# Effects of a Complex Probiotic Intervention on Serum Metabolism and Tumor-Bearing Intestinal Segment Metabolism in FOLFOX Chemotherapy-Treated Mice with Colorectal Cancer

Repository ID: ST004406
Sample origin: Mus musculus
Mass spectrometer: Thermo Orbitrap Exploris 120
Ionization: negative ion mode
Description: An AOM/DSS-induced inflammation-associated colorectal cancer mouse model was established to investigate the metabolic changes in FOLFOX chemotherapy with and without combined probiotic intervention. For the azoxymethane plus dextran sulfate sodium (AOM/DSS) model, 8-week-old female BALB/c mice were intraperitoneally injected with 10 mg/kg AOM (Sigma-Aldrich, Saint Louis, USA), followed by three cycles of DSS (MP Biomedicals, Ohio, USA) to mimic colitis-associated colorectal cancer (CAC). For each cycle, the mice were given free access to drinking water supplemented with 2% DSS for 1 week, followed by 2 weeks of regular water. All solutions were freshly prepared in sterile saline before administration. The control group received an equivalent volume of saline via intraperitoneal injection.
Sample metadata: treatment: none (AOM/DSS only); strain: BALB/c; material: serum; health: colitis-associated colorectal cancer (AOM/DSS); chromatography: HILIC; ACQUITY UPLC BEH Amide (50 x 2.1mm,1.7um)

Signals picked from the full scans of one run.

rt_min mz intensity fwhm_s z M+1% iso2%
4.12 254.893 1.1e6 2 - - -
4.12 456.806 9.0e5 4 1 3 -
4.12 97.959 6.7e5 2 - - -
4.12 314.876 4.9e5 2 - - -
4.12 101.024 4.9e5 4 - - -
4.12 284.267 3.4e5 69 - - -
4.12 232.882 3.3e5 4 - - -
4.12 292.894 3.1e5 4 - - -
4.12 118.942 3.0e5 4 - - -
4.12 79.957 2.7e5 2 - - -
4.12 179.882 2.4e5 3 - - -
4.12 103.040 2.4e5 6 - - -
4.12 218.904 2.1e5 4 - - -
4.12 198.918 1.8e5 3 - - -
4.12 238.879 1.8e5 2 - - -
4.12 330.839 1.7e5 3 - - -
4.12 116.071 1.4e5 6 - - -
4.12 112.051 1.4e5 6 - - -
4.12 198.927 1.2e5 3 - - -
4.12 130.087 1.2e5 11 - - -
4.12 123.902 1.1e5 10 - - -
4.12 241.216 1.1e5 7 - - -
4.12 156.926 1.0e5 4 - - -
4.12 294.886 8.3e4 3 - - -
4.12 114.056 7.7e4 6 - - -
4.12 295.227 7.6e4 13 - - -
4.12 102.056 7.4e4 5 - - -
4.12 178.963 7.2e4 4 - - -
4.12 257.239 5.7e4 20 - - -
4.12 269.211 5.6e4 16 - - -
4.12 125.899 5.5e4 6 - - -
4.12 111.020 5.1e4 5 - - -
4.12 254.220 5.1e4 5 - - -
4.12 119.035 5.0e4 9 - - -
4.12 122.024 4.8e4 9 - - -
4.12 75.008 4.5e4 6 - - -
4.12 267.232 4.4e4 24 - - -
4.12 199.133 3.7e4 7 - - -
4.12 199.170 3.7e4 4 - - -
4.12 149.046 3.7e4 8 - - -
4.12 115.040 3.6e4 6 - - -
4.12 134.915 3.2e4 3 - - -
4.12 116.035 2.9e4 6 - - -
4.12 205.159 2.9e4 8 - - -
4.12 131.071 2.5e4 4 - - -
4.12 162.982 2.5e4 6 - - -
4.12 143.071 1.9e4 10 - - -
4.13 141.016 1.6e6 9 - - -
4.13 336.857 1.4e6 4 - - -
4.13 259.838 5.7e5 3 - - -
4.13 472.780 5.0e5 3 - - -
4.13 352.831 3.8e5 3 - - -
4.13 73.029 2.5e5 5 - - -
4.13 434.826 2.2e5 3 - - -
4.13 338.853 2.1e5 3 - - -
4.13 474.777 1.2e5 3 - - -
4.13 88.040 1.1e5 5 - - -
4.13 354.827 8.6e4 3 - - -
4.13 113.024 7.9e4 6 - - -
4.13 112.985 7.3e4 9 - - -
4.13 90.009 6.8e4 5 - - -
4.13 71.014 5.8e4 5 - - -
4.13 281.240 5.7e4 14 - - -
4.13 171.910 5.6e4 13 - - -
4.13 248.972 5.3e4 14 - - -
4.13 234.879 5.0e4 3 - - -
4.13 196.910 4.2e4 5 - - -
4.13 125.024 4.0e4 7 - - -
4.13 129.055 3.6e4 6 - - -
4.13 307.263 3.3e4 5 - - -
4.13 329.248 3.1e4 7 - - -
4.13 203.022 2.7e4 10 - - -
4.13 223.027 2.7e4 6 - - -
4.13 325.183 2.6e4 6 - - -
4.13 134.047 2.6e4 8 - - -
4.13 135.045 2.5e4 8 - - -
4.13 130.051 2.5e4 9 - - -
4.13 256.227 2.3e4 5 - - -
4.13 149.944 2.2e4 9 - - -
4.13 157.086 2.0e4 9 - - -
4.13 146.024 2.0e4 21 - - -
4.13 143.107 2.0e4 13 - - -
4.13 301.216 1.9e4 4 - - -
4.15 89.024 1.3e6 6 1 4 -
4.15 196.885 3.2e5 4 - - -
4.15 96.962 2.9e5 5 - - -
4.15 158.993 2.7e5 8 - - -
4.15 314.859 2.6e5 5 - - -
4.15 176.933 2.4e5 4 - - -
4.15 594.727 1.2e5 3 - - -
4.15 272.918 1.0e5 4 - - -
4.15 478.789 8.4e4 5 - - -
4.15 578.752 8.1e4 3 - - -
4.15 251.866 6.6e4 4 - - -
4.15 848.600 5.0e4 3 - - -
4.15 256.960 4.8e4 7 - - -
4.15 286.970 4.8e4 4 - - -
4.15 87.008 3.9e4 5 - - -
4.15 110.024 2.7e4 5 - - -
4.15 297.279 2.6e4 5 - - -
4.16 330.891 5.0e5 3 1 18 14
4.16 253.913 4.7e5 3 - - -
4.16 304.981 4.7e5 2 - - -
4.16 254.910 4.5e5 3 - - -
4.16 270.925 3.9e5 5 - - -
4.16 348.902 2.3e5 3 - - -
4.16 274.104 1.8e5 5 - - -
4.16 207.014 1.6e5 5 - - -
4.16 392.922 1.5e5 3 - - -
4.16 358.838 1.3e5 5 - - -
4.16 276.847 1.3e5 4 - - -
4.16 308.854 1.3e5 5 - - -
4.16 408.868 1.2e5 3 - - -
4.16 234.871 1.0e5 5 - - -
4.16 374.813 9.3e4 5 - - -
4.16 494.763 9.2e4 5 - - -
4.16 238.891 8.6e4 6 - - -
4.16 116.928 8.3e4 7 - - -
4.16 391.926 7.6e4 5 - - -
4.16 390.857 7.3e4 4 - - -
4.16 380.821 6.9e4 5 - - -
4.16 314.946 6.5e4 3 - - -
4.16 356.887 6.4e4 3 - - -
4.16 131.035 6.4e4 11 - - -
4.16 116.983 6.0e4 5 - - -
4.16 598.737 5.4e4 5 - - -
4.16 372.071 5.0e4 3 - - -
4.16 218.944 4.6e4 5 - - -
4.16 313.949 4.4e4 2 - - -
4.16 112.937 3.8e4 5 - - -
4.16 374.897 3.4e4 5 - - -
4.16 234.903 3.3e4 4 - - -
4.16 734.657 2.7e4 5 - - -
4.16 328.886 2.3e4 4 - - -
4.16 233.077 2.1e4 3 - - -
4.16 414.293 2.0e4 9 - - -
4.16 164.071 2.0e4 6 - - -
4.16 270.251 2.0e4 7 - - -
4.17 133.014 1.9e6 5 1 4 1
4.17 88.988 1.7e6 5 1 2 1
4.17 287.952 1.7e6 4 - - -
4.17 366.926 1.4e6 3 1 18 11
4.17 289.948 8.0e5 4 1 13 -
4.17 210.972 7.8e5 38 - - -
4.17 330.996 7.6e5 4 1 12 5
4.17 348.915 7.1e5 3 1 16 10
4.17 272.882 6.2e5 4 - - -
4.17 269.942 6.2e5 3 - - -
4.17 290.945 4.4e5 4 - - -
4.17 198.953 3.9e5 4 - - -
4.17 365.930 3.5e5 3 - - -
4.17 314.964 3.4e5 2 - - -
4.17 312.985 3.0e5 3 - - -
4.17 312.855 3.0e5 3 - - -
4.17 271.938 2.5e5 3 1 15 -
4.17 309.855 2.3e5 5 - - -
4.17 135.029 2.2e5 4 - - -
4.17 310.854 2.2e5 3 - - -
4.17 177.003 2.0e5 4 - - -
4.17 390.832 2.0e5 3 - - -
4.17 347.919 1.8e5 3 - - -
4.17 444.903 1.8e5 3 1 24 -
4.17 306.856 1.8e5 3 - - -
4.17 329.999 1.8e5 4 - - -
4.17 260.872 1.7e5 6 - - -
4.17 372.970 1.6e5 2 - - -
4.17 115.003 1.6e5 11 - - -
4.17 388.832 1.5e5 2 - - -
4.17 408.973 1.4e5 3 - - -
4.17 311.855 1.4e5 3 - - -
4.17 235.008 1.4e5 4 - - -
4.17 470.900 1.3e5 3 - - -
4.17 236.987 1.3e5 4 - - -
4.17 272.935 1.3e5 3 - - -
4.17 240.870 1.3e5 5 - - -
4.17 220.939 1.3e5 5 - - -
4.17 192.961 1.2e5 3 - - -
4.17 387.832 1.1e5 2 - - -
4.17 273.882 1.1e5 3 - - -
4.17 200.944 1.1e5 7 - - -
4.17 237.870 1.0e5 3 - - -
4.17 426.894 1.0e5 3 - - -
4.17 197.957 1.0e5 4 - - -
4.17 389.832 9.9e4 2 - - -
4.17 238.870 9.8e4 5 - - -
4.17 384.833 9.7e4 3 - - -
4.17 132.030 8.5e4 8 - - -
4.17 392.835 8.2e4 5 - - -
4.17 294.992 7.9e4 3 - - -
4.17 313.968 7.6e4 2 - - -
4.17 311.989 7.5e4 3 - - -
4.17 386.831 7.2e4 2 - - -
4.17 82.954 6.7e4 4 - - -
4.17 283.067 6.6e4 4 - - -
4.17 350.858 6.3e4 2 - - -
4.17 236.870 5.8e4 3 - - -
4.17 216.964 5.7e4 3 - - -
4.17 360.951 5.4e4 2 - - -
4.17 274.879 5.4e4 2 - - -
4.17 208.937 5.3e4 4 - - -
4.17 239.871 5.3e4 3 - - -
4.17 342.875 5.2e4 4 - - -
4.17 181.937 5.2e4 8 - - -
4.17 407.976 5.1e4 2 - - -
4.17 242.872 5.1e4 3 - - -
4.17 443.907 4.8e4 3 - - -
4.17 211.971 4.7e4 36 - - -
4.17 138.987 4.5e4 13 - - -
4.17 199.953 4.2e4 2 - - -
4.17 138.970 4.2e4 3 - - -
4.17 315.964 4.1e4 2 - - -
4.17 212.969 3.9e4 4 - - -
4.17 378.962 3.4e4 4 - - -
4.17 234.012 3.3e4 6 - - -
4.17 216.918 3.2e4 5 - - -
4.17 396.795 3.1e4 3 - - -
4.17 364.950 3.1e4 12 - - -
4.17 303.130 2.9e4 4 - - -
4.17 285.922 2.8e4 7 - - -
4.17 112.955 2.7e4 3 - - -
4.17 395.062 2.7e4 2 - - -
4.17 114.984 2.4e4 2 - - -
4.18 282.975 3.3e5 5 - - -
4.18 209.975 1.8e5 38 - - -
4.18 281.978 9.8e4 4 - - -
4.18 282.948 7.6e4 8 - - -
4.18 110.970 6.2e4 11 - - -
4.18 166.014 5.0e4 12 - - -
4.18 283.974 4.2e4 4 - - -
4.18 261.001 2.2e4 4 - - -
4.18 174.040 1.7e4 6 - - -
4.20 262.953 2.4e5 8 - - -
4.20 200.965 1.1e5 11 - - -
4.20 340.930 8.6e4 8 - - -
4.20 243.895 3.8e4 6 - - -
4.20 305.000 3.1e4 13 - - -
4.20 338.914 2.0e4 7 - - -
4.20 263.952 1.9e4 8 - - -
4.20 322.940 1.7e4 6 - - -
4.20 341.929 1.7e4 7 - - -
4.21 111.008 4.8e5 3 1 5 -
4.21 298.922 3.9e4 10 - - -
4.22 85.029 4.1e5 6 1 5 -
4.22 283.256 3.7e4 3 - - -
4.22 187.024 3.0e4 7 - - -
4.22 380.924 1.9e4 10 - - -
4.22 189.012 1.8e4 19 - - -
4.22 410.986 1.7e4 20 - - -
4.24 303.083 3.6e5 3 - - -
4.24 285.072 2.3e5 3 - - -
4.24 173.965 1.3e5 37 - - -
4.24 171.006 9.4e4 10 - - -
4.24 101.981 6.1e4 37 - - -
4.24 263.012 1.7e4 30 - - -
4.25 133.014 1.5e6 11 - - -
4.25 101.024 3.7e5 6 - - -
4.25 335.042 1.9e4 3 - - -
4.25 268.874 1.7e4 16 - - -
4.26 329.030 3.1e4 4 - - -
4.26 328.983 2.4e4 29 - - -
4.28 103.040 1.2e5 9 - - -
4.28 189.040 3.3e4 4 - - -
4.28 192.972 2.0e4 26 - - -
4.29 300.048 2.4e4 10 - - -
4.29 356.098 1.7e4 3 - - -
4.31 595.770 6.4e4 6 2 61 -
4.31 229.010 4.1e4 3 - - -
4.31 274.975 3.2e4 31 - - -
4.31 138.980 2.9e4 12 - - -
4.31 246.981 2.8e4 27 - - -
4.32 175.024 5.8e5 4 1 8 -
4.32 157.014 7.4e4 4 - - -
4.32 283.256 3.4e4 13 - - -
4.32 181.009 2.6e4 30 - - -
4.35 101.024 3.6e5 10 - - -
4.35 467.090 2.1e4 4 - - -
4.36 230.039 2.6e4 25 - - -
4.36 345.015 2.4e4 27 - - -
4.37 426.960 1.9e4 34 - - -
4.39 281.240 3.8e4 8 - - -
4.40 794.823 9.2e4 3 2 82 -
4.40 242.051 4.2e4 34 - - -
4.41 344.957 2.8e4 34 - - -
4.43 217.991 1.8e4 24 - - -
4.45 158.993 1.6e5 5 - - -
4.45 710.815 6.4e4 5 2 89 -
4.45 660.291 5.6e4 4 2 78 -
4.47 133.014 9.8e5 9 - - -
4.47 88.988 5.5e5 9 - - -
4.49 174.988 2.0e5 17 - - -
4.51 239.039 9.6e4 41 - - -
4.52 781.317 3.1e5 4 2 79 -
4.52 162.030 3.6e4 49 - - -
4.52 520.543 3.6e4 3 - - -
4.55 804.331 5.9e4 2 - - -
4.55 381.008 2.9e4 37 - - -
4.55 223.019 2.7e4 47 - - -
4.56 818.851 1.2e6 6 2 80 -
4.56 837.828 4.8e4 6 2 87 -
4.56 848.820 4.3e4 5 2 69 -
4.56 840.832 4.2e4 6 2 102 -
4.56 90.984 4.1e4 6 - - -
4.56 91.040 3.3e4 4 - - -
4.56 154.975 2.9e4 18 - - -
4.56 203.103 2.8e4 16 - - -
4.56 387.025 2.6e4 33 - - -
4.57 141.016 8.9e5 20 - - -
4.57 768.328 3.6e5 6 2 75 -
4.57 829.842 1.1e5 5 2 90 -
4.57 545.565 7.6e4 5 3 84 -
4.57 259.022 3.8e4 13 - - -
4.57 673.705 3.5e4 5 - - -
4.57 779.318 2.9e4 5 2 68 -
4.57 511.882 2.0e4 3 - - -
4.57 859.811 1.7e4 6 - - -
4.57 350.961 1.7e4 33 - - -
4.59 796.323 6.3e4 6 2 102 -
4.59 155.034 3.7e4 50 - - -
4.59 787.317 3.2e4 6 2 92 -
4.60 896.901 1.0e5 4 2 95 -
4.60 305.022 2.7e4 40 - - -
4.61 133.014 1.3e6 16 - - -
4.61 101.024 5.6e5 23 1 5 -
4.61 804.320 2.5e5 3 2 85 -
4.61 140.011 1.8e4 7 - - -
4.63 871.021 3.4e4 13 - - -
4.63 236.987 3.4e4 12 - - -
4.63 302.146 2.8e4 9 - - -
4.64 242.079 3.3e4 6 - - -
4.65 117.019 1.4e5 21 - - -
4.65 161.009 3.6e4 27 - - -
4.65 239.016 2.8e4 19 - - -
4.65 236.065 2.4e4 31 - - -
4.65 305.135 1.7e4 24 - - -
4.67 88.988 1.1e6 16 - - -
4.67 1088.776 8.7e4 8 - - -
4.67 305.000 3.9e4 19 - - -
4.67 178.983 3.4e4 48 - - -
4.67 299.005 3.3e4 43 - - -
4.67 112.040 3.3e4 47 - - -
4.67 360.952 2.9e4 20 - - -
4.67 274.989 2.6e4 19 - - -
4.67 968.135 2.5e4 11 - - -
4.67 170.991 2.1e4 34 - - -
4.67 191.055 2.1e4 50 - - -
4.67 193.035 2.0e4 35 - - -
4.67 341.929 2.0e4 19 - - -
4.67 288.966 1.6e4 9 - - -
4.68 1088.402 3.1e4 13 2 183 -
4.69 195.050 8.9e4 63 - - -
4.69 967.576 6.3e4 11 - - -
4.69 274.140 5.0e4 9 - - -
4.69 824.250 4.6e4 5 - - -
4.69 463.011 2.0e4 41 - - -
4.69 235.959 1.8e4 4 - - -
4.71 1088.525 4.3e4 14 2 93 -
4.71 290.953 3.5e4 15 - - -
4.71 105.989 3.3e4 18 - - -
4.72 425.080 7.9e4 19 1 19 -
4.72 967.466 4.3e4 15 - - -
4.72 368.058 2.9e4 18 - - -
4.73 141.016 8.2e5 3 - - -
4.73 382.976 2.4e4 18 - - -
4.75 340.930 1.2e5 17 - - -
4.75 116.928 1.2e5 17 - - -
4.75 147.029 9.5e4 66 - - -
4.75 1088.649 6.0e4 13 - - -
4.75 967.912 4.2e4 9 - - -
4.75 1089.151 2.7e4 8 - - -
4.75 117.055 1.8e4 42 - - -
4.75 311.295 1.8e4 67 - - -
4.75 255.250 1.8e4 34 - - -
4.75 159.029 1.7e4 46 - - -
4.76 611.143 5.1e4 15 1 35 -
4.76 163.024 3.0e4 31 - - -
4.76 870.719 2.4e4 9 - - -
4.76 870.620 2.2e4 16 - - -
4.76 185.118 1.7e4 39 - - -
4.76 176.044 1.7e4 32 - - -
4.77 154.062 3.1e5 46 1 7 -
4.77 870.819 2.9e4 20 - - -
4.77 99.008 2.4e4 49 - - -
4.78 181.014 3.1e4 46 - - -
4.78 298.931 2.9e4 12 - - -
4.78 305.068 1.9e4 12 - - -
4.80 282.957 2.5e4 13 - - -
4.80 415.017 2.4e4 12 - - -
4.81 372.970 8.9e4 11 1 18 -
4.81 216.059 4.2e4 9 - - -
4.81 380.934 1.7e4 13 - - -
4.82 213.085 5.6e4 8 - - -
4.82 191.028 3.9e4 14 - - -
4.82 371.973 2.9e4 11 - - -
4.82 177.040 2.5e4 52 - - -
4.82 968.135 2.1e4 9 - - -
4.84 118.998 3.9e4 18 - - -
4.84 305.047 3.8e4 12 - - -
4.84 75.009 2.5e4 41 - - -
4.84 870.920 2.3e4 24 - - -
4.85 111.008 2.3e5 26 1 6 -
